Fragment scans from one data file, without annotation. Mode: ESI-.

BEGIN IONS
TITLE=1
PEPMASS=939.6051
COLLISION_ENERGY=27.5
71.0502 4
377.2844 5
393.3163 18
425.3059 15
427.3213 6
459.3478 100
460.3514 10
491.3376 8
503.3382 10
521.3482 41
522.3511 5
END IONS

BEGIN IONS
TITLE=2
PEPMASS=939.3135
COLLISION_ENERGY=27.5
151.0036 6
243.0297 5
255.0297 14
271.0245 29
300.0273 68
301.0344 26
463.0879 100
464.0914 8
END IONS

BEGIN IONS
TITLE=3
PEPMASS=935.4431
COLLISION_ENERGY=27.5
285.0404 100
286.0438 5
END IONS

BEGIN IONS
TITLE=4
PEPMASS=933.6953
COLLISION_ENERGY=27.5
455.3527 100
456.3584 10
933.6949 86
END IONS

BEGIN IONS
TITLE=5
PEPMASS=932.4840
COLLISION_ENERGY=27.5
78.9591 31
89.0244 40
209.1187 100
211.1339 77
212.1372 55
255.2331 34
277.2171 65
278.2205 58
384.3271 20
397.1343 57
398.1377 40
932.4965 36
END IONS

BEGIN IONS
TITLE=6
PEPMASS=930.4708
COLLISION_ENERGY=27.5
209.1179 77
277.2180 100
278.2225 73
453.1538 62
523.1180 67
747.5434 62
END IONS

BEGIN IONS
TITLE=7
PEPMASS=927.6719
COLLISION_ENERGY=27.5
451.3217 10
469.3318 100
470.3350 12
END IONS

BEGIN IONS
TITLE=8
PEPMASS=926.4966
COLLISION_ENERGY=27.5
78.9593 19
101.0245 15
186.9014 16
209.1178 28
255.2323 20
378.3047 17
469.3347 100
470.3361 50
525.3043 18
544.0658 21
577.2568 20
617.3822 29
END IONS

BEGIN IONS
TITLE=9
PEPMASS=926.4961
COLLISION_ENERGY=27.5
78.9591 29
99.1304 17
148.0201 19
179.9760 18
209.1184 58
277.2173 27
321.9271 23
394.7733 18
411.8597 20
465.5409 19
467.3185 100
468.3228 28
594.2407 22
END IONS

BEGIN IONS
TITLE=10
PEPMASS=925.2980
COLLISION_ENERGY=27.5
123.0088 10
125.0245 20
134.0373 13
151.0036 6
160.0163 4
169.0142 29
175.0400 7
176.0477 5
191.0711 6
193.0503 12
235.0611 9
295.0819 4
507.1140 100
508.1173 10
END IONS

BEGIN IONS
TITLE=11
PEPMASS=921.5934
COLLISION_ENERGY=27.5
71.0502 8
205.1597 5
423.3267 19
439.3212 5
441.3369 100
442.3401 11
473.3273 7
485.3269 45
486.3310 6
503.3377 22
END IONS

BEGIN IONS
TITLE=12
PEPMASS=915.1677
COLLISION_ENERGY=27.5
108.0217 24
109.0296 10
152.0114 52
417.1035 100
418.1074 7
479.0464 9
END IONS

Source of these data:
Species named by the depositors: Rosa multiflora
Instrument: Q Exactive
Data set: Reference metabolome of Rosa multiflora, several tissues, redundant spectra removed
